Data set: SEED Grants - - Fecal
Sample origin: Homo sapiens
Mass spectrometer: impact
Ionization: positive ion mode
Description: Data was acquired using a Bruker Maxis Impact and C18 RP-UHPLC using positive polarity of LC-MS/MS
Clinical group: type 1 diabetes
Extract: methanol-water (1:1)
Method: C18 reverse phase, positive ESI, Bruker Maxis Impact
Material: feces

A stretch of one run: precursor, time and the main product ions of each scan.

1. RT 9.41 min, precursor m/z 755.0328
mz,I
117.0902,73.9
157.1024,34.0
175.1300,50.0
186.1230,38.6
233.1728,37.2
313.1941,30.9
331.2079,18.9
389.2463,73.1
447.2869,80.7
448.2923,30.8
505.3264,100.0
506.3271,36.1
563.3673,63.2
621.4077,69.9
622.4130,28.5
679.4512,45.9
680.4504,21.3
737.4948,40.7
751.5016,43.7
751.8154,23.3
752.5090,32.8
753.5135,42.3

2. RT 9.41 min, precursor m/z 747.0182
mz,I
117.0901,9.8
157.1196,8.1
175.1315,16.1
226.9478,7.5
233.1740,12.1
313.1945,13.3
331.2074,7.4
389.2460,14.6
447.2860,21.6
448.2940,7.2
505.3290,29.8
563.3643,23.0
621.4069,19.0
679.4483,14.2
680.4521,8.5
725.4909,91.7
725.8219,100.0
726.1562,51.9
726.4927,31.2
726.8264,12.8
737.4927,14.4
744.4869,9.0

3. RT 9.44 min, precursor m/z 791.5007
mz,I
756.5125,2.6
757.0056,3.0
757.5071,100.0
758.0089,80.6
758.5095,47.5
759.0115,11.7
759.5175,5.8
789.5107,2.2
789.5464,2.6
791.5004,3.8

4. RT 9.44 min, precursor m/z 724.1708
mz,I
215.1408,24.4
342.2164,27.1
380.2437,28.9
389.2479,29.6
409.2647,39.5
409.7661,26.6
438.2848,53.6
438.7886,28.4
447.2857,51.3
467.2995,29.3
467.8061,29.7
525.3419,51.8
554.3726,23.5
563.3715,25.0
583.3835,24.7
621.4020,26.9
720.4702,57.4
720.9671,64.1
721.4700,89.8
721.9847,30.5
722.1194,41.9
722.4677,100.0

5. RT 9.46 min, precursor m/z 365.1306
mz,I
90.9757,32.5
105.0359,4.0
158.9623,20.1
161.0201,7.3
184.8847,10.8
226.9475,12.1
243.0964,11.2
300.8830,7.2
363.2065,7.0
365.1311,100.0

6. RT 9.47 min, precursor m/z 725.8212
mz,I
117.0901,1.1
351.2148,1.0
380.2389,1.6
389.2459,1.2
409.2615,2.2
438.2814,2.6
438.7828,1.0
447.2845,1.1
467.3036,1.3
467.8061,1.5
496.3255,1.5
496.8278,1.1
525.3448,1.4
525.8401,1.1
554.3630,1.6
563.3633,1.1
621.4043,1.0
679.4475,1.7
722.4495,2.1
722.7870,1.0
723.4848,1.0
725.8200,100.0

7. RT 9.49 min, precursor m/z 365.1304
mz,I
90.9746,33.8
105.0339,5.0
158.9618,28.1
184.8872,5.3
226.9478,11.8
243.1032,5.7
300.8757,5.5
363.2059,4.4
365.1301,100.0

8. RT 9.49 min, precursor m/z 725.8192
mz,I
117.0892,0.9
380.2446,1.1
389.2419,1.4
409.2607,2.3
409.7655,1.2
438.2804,2.7
438.7830,0.9
447.2827,1.2
467.3006,1.6
496.3265,1.7
496.8360,1.2
525.3415,1.5
554.3621,1.1
563.3605,1.2
621.4116,1.0
679.4512,1.7
722.1167,1.0
722.4539,1.3
722.7885,1.9
723.4507,0.9
724.1059,0.9
725.8199,100.0

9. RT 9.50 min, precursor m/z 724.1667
mz,I
380.2409,34.7
409.2609,42.7
438.2840,29.4
438.7886,41.6
447.2849,48.4
467.3044,42.7
496.3288,40.7
505.3206,37.0
525.3427,24.7
554.3603,23.3
554.8668,22.8
563.3705,22.9
621.4016,30.3
679.4469,50.2
720.4728,69.8
720.9104,24.7
720.9697,74.6
721.4796,96.8
721.8485,28.0
721.9758,22.8
722.1199,50.5
722.4620,100.0

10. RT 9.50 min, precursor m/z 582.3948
mz,I
158.9680,2.0
240.9136,3.3
241.9153,2.0
267.1512,4.9
308.9061,2.0
322.8629,2.0
330.8876,2.5
337.0974,2.0
348.8947,4.0
416.8868,2.1
580.3919,3.4
580.8917,4.0
582.3936,100.0

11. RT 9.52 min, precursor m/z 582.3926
mz,I
226.9523,1.9
242.8453,1.8
267.1512,5.1
308.9048,1.6
337.0988,2.7
348.8937,2.6
400.8423,1.6
579.3968,1.8
580.3999,3.3
582.3925,100.0

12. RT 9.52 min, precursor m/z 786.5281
mz,I
117.0900,1.0
175.1315,1.1
184.0703,1.2
447.2781,1.1
679.4506,1.4
717.4827,1.6
756.4944,0.9
757.4446,1.3
757.5040,5.0
758.0076,3.2
758.5070,1.3
761.8314,1.0
783.0037,0.9
783.2737,2.5
783.5363,2.6
783.5861,3.5
783.8605,1.6
784.0121,1.6
784.2020,1.0
784.5206,1.3
784.5920,2.2
786.5254,100.0

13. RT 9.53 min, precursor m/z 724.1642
mz,I
175.1286,39.0
351.2216,41.1
371.2276,40.6
380.2421,43.6
389.2451,52.3
409.2586,58.0
438.2766,47.5
447.2832,62.5
467.3034,66.4
496.3224,52.1
496.8231,42.9
505.3240,35.4
612.4039,32.9
621.4100,47.0
679.4493,33.1
702.7845,33.8
720.4807,43.6
720.9683,100.0
721.4720,66.9
722.1172,35.6
722.4553,63.5
722.5117,32.4

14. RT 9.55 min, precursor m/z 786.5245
mz,I
117.0881,0.6
157.1020,0.6
175.1301,0.8
184.0715,0.5
186.1212,0.7
331.2055,0.5
365.1329,0.9
389.2445,0.9
447.2814,1.1
505.3217,0.8
563.3625,0.6
621.4014,0.6
679.4466,0.8
717.4891,1.1
757.4993,0.6
762.1566,0.6
783.2610,0.6
783.5248,1.1
783.5813,1.0
783.8549,0.6
784.5763,0.7
786.5255,100.0

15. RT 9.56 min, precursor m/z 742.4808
mz,I
389.2406,3.1
447.2878,2.6
467.7984,2.3
563.3619,3.0
621.4079,2.1
679.4319,2.4
717.4669,2.4
717.8013,6.5
718.1237,5.0
719.4908,2.5
720.4849,2.6
725.4849,9.3
725.8206,5.8
726.1564,2.4
737.4933,2.5
738.4978,3.5
739.2413,2.2
739.4992,5.9
739.5565,11.1
740.4761,3.0
740.5593,4.6
742.4803,100.0

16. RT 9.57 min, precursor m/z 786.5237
mz,I
117.0891,0.8
186.1213,0.5
365.1281,0.5
389.2427,0.7
447.2868,1.0
505.3255,0.9
563.3683,0.8
621.4073,0.7
679.4490,1.0
717.4924,0.9
783.5229,0.5
783.5696,0.7
784.5795,0.5
786.5244,100.0

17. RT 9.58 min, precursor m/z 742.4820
mz,I
117.0903,4.1
226.9476,3.0
389.2412,4.4
438.2833,3.9
447.2879,3.5
563.3668,2.9
679.4482,2.8
717.4520,4.2
717.7914,9.1
718.1305,4.3
719.4855,3.6
719.9781,5.1
725.4825,10.7
725.8165,9.6
726.4969,3.3
737.4891,2.9
738.4869,4.8
739.4917,7.5
739.5497,14.6
740.4939,5.2
740.5557,6.3
742.4818,100.0

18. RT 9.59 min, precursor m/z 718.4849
mz,I
117.0898,40.4
175.1278,32.5
313.1945,46.9
380.2395,38.2
389.2443,45.3
409.2616,55.3
438.2806,100.0
438.7762,32.7
447.2812,52.4
467.2999,80.0
496.3210,78.9
496.8252,52.7
505.3292,56.7
525.3398,56.7
554.3677,51.1
563.3659,36.9
621.4139,42.2
679.4431,56.0
715.4768,54.0
716.4681,42.5
716.5195,43.6
716.9677,37.3

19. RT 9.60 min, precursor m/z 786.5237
mz,I
117.0888,0.6
389.2443,0.8
447.2832,0.8
505.3250,0.8
563.3638,0.8
621.4058,0.8
679.4442,0.6
737.4905,0.6
786.5231,100.0

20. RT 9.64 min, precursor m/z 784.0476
mz,I
117.0883,57.3
157.1014,41.1
175.1297,50.1
186.1204,60.7
215.1466,24.6
233.1704,46.8
313.1930,26.1
331.2057,25.6
389.2450,65.5
447.2851,90.1
448.2821,24.6
505.3248,100.0
563.3638,83.3
621.4028,74.7
679.4428,59.2
680.4413,25.4
737.4859,43.6
738.4838,26.3
780.8329,80.3
781.1634,70.1
781.5020,69.9
781.8336,32.2

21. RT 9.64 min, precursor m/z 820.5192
mz,I
785.5087,2.3
786.5235,100.0
787.0241,89.2
787.5263,47.9
788.0291,16.8
788.5229,3.9
802.8632,2.6
803.1965,2.1

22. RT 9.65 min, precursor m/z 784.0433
mz,I
99.0791,24.4
115.0739,24.8
117.0890,60.4
157.1035,28.7
157.1176,29.1
175.1294,29.9
186.1221,37.2
389.2407,54.7
447.2848,100.0
448.2837,25.1
505.3242,75.7
506.3253,32.6
563.3602,74.8
621.4042,61.1
622.4032,33.2
679.4461,50.4
680.4470,25.6
737.4841,49.1
780.8315,43.8
781.1616,78.9
781.4941,47.9
781.8371,27.3

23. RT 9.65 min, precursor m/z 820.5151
mz,I
785.5136,3.8
786.0191,2.9
786.5227,100.0
786.8969,2.3
787.0245,90.6
787.5272,56.9
788.0287,18.7
788.5339,4.9
802.8851,2.8
803.2111,2.4
816.5474,3.1
818.5317,2.1

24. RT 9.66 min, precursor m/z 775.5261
mz,I
99.0796,13.0
117.0876,13.8
175.1303,31.0
226.9457,11.1
233.1681,16.4
345.2335,18.9
389.2481,21.5
447.2839,21.2
505.3256,26.0
563.3693,20.8
621.4011,20.6
679.4473,13.0
680.4421,15.4
726.4796,11.8
737.4842,18.5
751.8123,28.3
771.5025,20.7
772.0050,100.0
772.2557,11.5
772.5046,72.9
773.0049,28.0
773.4951,21.1

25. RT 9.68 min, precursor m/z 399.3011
mz,I
129.9845,2.6
337.0941,2.1
397.2860,2.6
399.2997,100.0

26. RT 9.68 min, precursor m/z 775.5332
mz,I
117.0890,12.5
175.1324,8.3
345.2340,9.4
389.2439,14.0
447.2798,9.0
505.3227,13.2
563.3671,10.3
564.3649,6.0
621.4045,8.1
679.4324,11.3
737.4804,6.0
751.4816,14.3
751.8121,12.4
752.1613,7.1
771.5040,31.5
772.0021,100.0
772.2582,8.4
772.5036,71.5
772.7627,8.4
773.0074,31.9
773.5002,15.5
773.9808,7.6

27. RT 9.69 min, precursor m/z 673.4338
mz,I
226.9479,7.2
337.0990,7.6
352.8301,2.8
357.2697,8.4
365.1312,4.9
604.4039,2.8
661.4152,3.9
669.9470,2.9
670.0663,3.3
670.4274,5.9
670.5237,18.5
670.7523,3.3
670.9327,3.3
671.4200,6.1
671.4937,9.0
671.9297,5.5
673.4337,100.0

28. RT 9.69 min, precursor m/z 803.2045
mz,I
115.0738,3.8
117.0894,9.5
157.1042,3.5
157.1199,4.1
175.1309,6.8
186.1226,7.3
226.9460,4.2
233.1722,5.1
331.2008,5.8
389.2419,11.3
447.2842,15.9
503.3084,3.6
505.3193,9.2
563.3674,7.2
621.4020,7.2
679.4445,6.2
737.4752,5.8
771.4976,4.8
795.5246,4.4
800.8580,3.7
801.5295,7.1
803.2025,100.0

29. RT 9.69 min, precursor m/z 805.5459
mz,I
117.0909,5.6
157.1202,3.9
175.1295,5.7
186.1195,3.1
226.9483,3.3
389.2416,6.3
447.2839,5.2
505.3206,7.0
563.3617,6.2
621.4042,3.9
679.4492,3.6
737.4865,4.7
771.4953,4.2
771.9941,3.8
780.8284,3.1
802.5061,3.5
802.8681,71.4
802.9862,3.0
803.2040,100.0
803.4132,3.0
803.5364,73.8
803.8731,33.5

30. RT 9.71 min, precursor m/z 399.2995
mz,I
129.9870,3.2
337.0996,2.0
396.3197,1.8
397.2838,1.6
399.2990,100.0

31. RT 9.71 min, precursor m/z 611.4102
mz,I
132.9823,1.8
200.9553,1.9
267.1511,3.1
307.3043,6.1
308.2936,4.5
337.0967,3.8
607.8940,2.6
608.1400,2.9
608.4055,2.4
608.6500,3.0
608.7299,1.9
609.0724,2.3
609.3967,3.6
611.4092,100.0

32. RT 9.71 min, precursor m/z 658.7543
mz,I
186.1194,2.9
216.9220,3.5
320.8531,2.9
322.8588,2.8
483.2992,3.4
638.8851,3.4
638.9270,2.7
639.1475,2.7
639.3942,3.2
639.6464,3.4
655.4349,3.7
655.4852,3.6
656.3220,2.7
656.5142,3.0
658.7565,100.0

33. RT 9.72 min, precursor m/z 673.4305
mz,I
197.9768,4.2
226.9480,8.3
265.9559,7.5
337.0970,9.1
357.2719,11.4
365.1237,11.9
563.3441,4.2
653.4191,4.6
670.4062,11.6
670.4587,6.9
670.5231,11.4
671.4760,9.4
673.4289,100.0

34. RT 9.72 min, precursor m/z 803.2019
mz,I
175.1316,4.0
186.1210,4.6
226.9485,3.2
233.1689,3.0
389.2437,5.0
447.2822,3.1
505.3229,3.3
563.3624,3.5
621.4047,3.4
679.4359,2.9
737.4875,3.8
771.5038,6.8
772.0026,4.7
781.1510,2.8
781.4978,3.0
795.5192,3.4
799.8224,6.9
800.1689,4.8
800.5068,9.3
800.8595,3.1
801.5242,5.3
803.2006,100.0

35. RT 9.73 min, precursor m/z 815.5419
mz,I
99.0784,0.6
117.0882,1.1
175.1304,0.9
186.1216,1.0
226.9461,0.7
233.1693,0.7
389.2426,1.0
447.2833,1.5
467.3013,0.6
563.3638,1.2
679.4443,1.0
737.4850,0.8
786.5183,4.2
787.0187,2.0
787.5292,1.0
795.5202,1.0
796.5284,0.7
812.0386,0.7
812.2578,0.6
812.5190,1.2
813.5305,1.1
815.5419,100.0

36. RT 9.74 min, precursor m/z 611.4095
mz,I
132.9854,3.5
135.0006,1.9
158.9616,2.1
163.0331,1.7
216.9203,2.6
226.9476,1.8
307.3062,4.5
308.2876,2.2
337.0958,1.9
607.8987,3.4
608.1445,2.3
608.4019,3.4
608.6564,3.4
609.3671,1.7
609.4205,1.7
611.4113,100.0

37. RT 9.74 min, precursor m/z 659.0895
mz,I
184.8851,3.3
252.8719,3.6
320.8522,2.9
322.8620,3.0
639.3979,3.1
656.2640,2.7
656.3174,3.0
657.3489,4.8
657.4057,4.1
659.0939,100.0

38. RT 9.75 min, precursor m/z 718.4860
mz,I
157.1010,41.7
175.1293,50.8
226.9477,57.9
343.2163,46.4
380.2363,68.5
389.2403,47.7
398.8707,57.6
409.2592,70.4
438.2796,77.9
447.2866,46.7
467.3006,100.0
467.8003,52.0
496.3143,81.6
525.3394,50.1
583.3813,44.8
621.3956,43.9
679.4332,54.8
715.4491,71.7
715.5080,87.5
716.4474,61.4
716.6478,56.7
716.9733,51.1

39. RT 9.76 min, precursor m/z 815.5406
mz,I
117.0887,0.9
175.1304,0.7
186.1199,0.6
389.2429,0.9
447.2847,1.1
505.3256,1.0
563.3615,1.4
621.3975,0.8
679.4420,0.6
737.4846,0.9
815.5412,100.0

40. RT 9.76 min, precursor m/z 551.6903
mz,I
158.9598,2.6
184.8830,2.8
216.9141,2.8
226.9479,4.8
240.9135,5.9
322.8576,2.6
550.0983,3.7
551.6941,100.0

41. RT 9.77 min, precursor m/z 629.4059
mz,I
158.9603,7.6
218.9157,4.4
226.9475,12.5
626.4001,4.8
626.6338,3.3
627.4129,4.3
627.4620,6.2
627.8904,8.5
629.4071,100.0

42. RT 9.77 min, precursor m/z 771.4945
mz,I
226.9475,21.0
337.0985,6.2
345.2320,6.8
725.4793,10.6
725.8162,15.2
726.1570,4.6
745.1607,6.2
745.4916,5.3
751.4844,6.9
751.8118,7.5
752.1506,4.2
752.4698,6.2
768.2534,4.5
768.5051,5.8
768.7529,4.2
768.8391,7.8
769.1743,6.7
769.4025,7.4
769.5122,13.5
769.8419,4.9
769.9838,4.0
771.4969,100.0

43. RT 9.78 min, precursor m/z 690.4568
mz,I
158.9606,4.5
216.9208,11.9
217.0793,3.0
226.9464,25.1
644.4119,3.9
644.7490,3.6
686.9175,4.1
687.1194,4.1
687.1724,3.9
687.4418,9.3
687.5222,3.5
688.1091,5.7
688.4472,13.4
688.6902,4.3
688.7574,3.3
690.4560,100.0

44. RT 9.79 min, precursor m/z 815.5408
mz,I
117.0891,0.7
175.1298,0.6
337.0978,0.5
389.2404,0.7
447.2838,1.1
505.3238,0.9
563.3611,0.7
621.3994,0.7
679.4398,0.7
737.4844,0.7
815.5402,100.0

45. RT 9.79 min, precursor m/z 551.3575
mz,I
337.1003,2.2
338.0944,1.5
447.2861,1.7
548.3648,1.1
551.3579,100.0

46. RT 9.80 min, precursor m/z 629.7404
mz,I
90.9744,3.8
117.0874,3.4
158.9614,7.9
226.9470,12.8
389.2380,3.1
410.2602,2.2
447.2769,2.5
626.4050,2.3
627.4166,4.9
627.4687,5.6
627.8911,6.1
628.1386,6.9
629.7411,100.0

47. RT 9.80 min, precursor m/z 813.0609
mz,I
117.0888,67.6
157.1020,37.2
157.1175,33.6
175.1308,52.7
186.1190,76.4
215.1426,31.6
233.1712,53.0
244.1610,29.4
331.2020,49.8
337.0992,65.7
389.2420,90.0
447.2823,100.0
505.3208,69.6
506.3267,33.9
563.3617,92.1
621.3988,89.6
622.4078,42.1
679.4462,87.6
680.4450,37.7
737.4842,62.6
738.4869,39.8
795.5228,47.4

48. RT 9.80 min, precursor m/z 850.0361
mz,I
815.0388,2.9
815.5402,100.0
816.0413,88.0
816.5441,46.4
817.0475,18.2
817.5491,5.0
818.0556,2.2

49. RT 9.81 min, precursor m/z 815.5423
mz,I
117.0895,0.7
186.1200,0.5
389.2425,0.6
447.2834,0.9
505.3236,1.0
563.3629,1.1
621.4022,0.9
679.4410,0.7
737.4838,0.7
795.5240,0.5
815.5417,100.0

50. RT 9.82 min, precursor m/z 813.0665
mz,I
117.0897,62.0
157.1005,31.6
157.1193,33.6
175.1298,47.2
186.1225,69.1
215.1428,36.1
233.1707,39.6
331.2046,37.3
337.0961,52.9
389.2413,74.7
447.2836,96.9
505.3219,96.3
506.3365,26.4
563.3623,93.4
621.4042,100.0
622.4024,30.2
679.4427,93.7
680.4468,30.1
737.4832,65.1
738.4890,29.9
795.5261,59.0
796.5261,29.4

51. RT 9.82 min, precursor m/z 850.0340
mz,I
814.5392,2.2
815.0400,2.3
815.5427,100.0
816.0425,82.2
816.5458,45.8
817.0452,17.0
817.5533,5.8

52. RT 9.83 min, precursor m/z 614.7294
mz,I
158.9599,3.6
205.0798,2.5
216.9200,7.6
226.9418,4.8
307.3042,12.9
308.2953,9.6
337.0997,3.4
343.2127,2.3
611.2861,2.4
611.4089,13.5
611.9156,6.4
612.3051,2.7
612.4085,5.7
612.4945,2.2
612.5734,2.9
614.7309,100.0

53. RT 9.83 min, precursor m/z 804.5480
mz,I
117.0893,3.7
157.1031,3.7
175.1298,3.7
226.9472,3.3
389.2422,8.6
447.2853,10.1
505.3248,6.7
563.3599,6.6
621.4122,4.4
679.4420,5.7
737.4810,4.1
795.5274,4.3
800.5105,7.8
800.8453,8.6
801.0217,16.1
801.1798,8.2
801.5190,16.3
802.0184,3.6
802.5110,3.7
802.8672,100.0
803.0186,4.9
804.5374,6.4

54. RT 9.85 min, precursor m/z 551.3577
mz,I
216.9144,0.6
337.1013,1.0
338.1004,0.6
389.2429,1.1
447.2869,1.0
551.3580,100.0

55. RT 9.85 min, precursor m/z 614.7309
mz,I
90.9746,1.7
216.9181,2.2
226.9482,2.6
307.3077,8.8
308.3102,3.9
337.0907,1.8
505.3333,1.8
611.2771,1.8
611.4082,2.5
611.9084,4.3
612.4016,3.2
614.7312,100.0

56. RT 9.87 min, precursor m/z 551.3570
mz,I
90.9755,0.9
216.9171,0.6
218.9177,0.7
226.9411,0.6
337.0955,0.9
338.1028,1.2
389.2428,0.6
447.2893,0.7
487.3121,0.7
549.3506,0.6
551.3584,100.0

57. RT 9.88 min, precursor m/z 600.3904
mz,I
90.9756,3.3
134.9985,3.3
158.9610,6.9
226.9423,6.7
267.1267,4.6
324.1895,5.8
597.4056,5.7
598.3718,3.2
598.4069,3.9
600.3882,100.0

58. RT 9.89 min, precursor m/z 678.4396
mz,I
158.9629,2.8
226.9431,4.4
265.2472,3.8
283.2572,3.4
311.2646,3.1
337.0987,37.5
338.1005,10.1
339.2617,6.0
357.2720,24.0
358.2735,9.6
365.1275,100.0
366.1312,15.4
367.1344,3.4
664.4240,2.4
675.4243,6.9
675.6682,4.0
675.9215,4.7
676.1051,2.6
676.1704,2.5
676.4313,4.8
676.5927,2.4
678.4373,73.7

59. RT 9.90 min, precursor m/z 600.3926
mz,I
89.0593,2.9
90.9743,6.2
158.9630,7.5
226.9545,5.2
240.9159,2.9
267.1277,4.9
324.1992,10.1
337.0949,6.1
352.8356,2.7
596.9169,2.9
597.2823,2.8
597.4039,3.7
600.3900,100.0

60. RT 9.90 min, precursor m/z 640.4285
mz,I
90.9780,1.9
158.9614,1.5
226.9474,1.6
240.9137,2.2
335.3354,1.5
362.8545,2.2
390.8485,3.8
614.7189,2.1
615.0581,2.9
615.3998,2.2
615.7322,2.4
636.9186,4.8
637.1683,11.3
637.4236,8.3
637.6819,4.8
637.9261,3.8
638.4446,1.9
638.7351,10.6
638.9157,1.6
640.4292,100.0
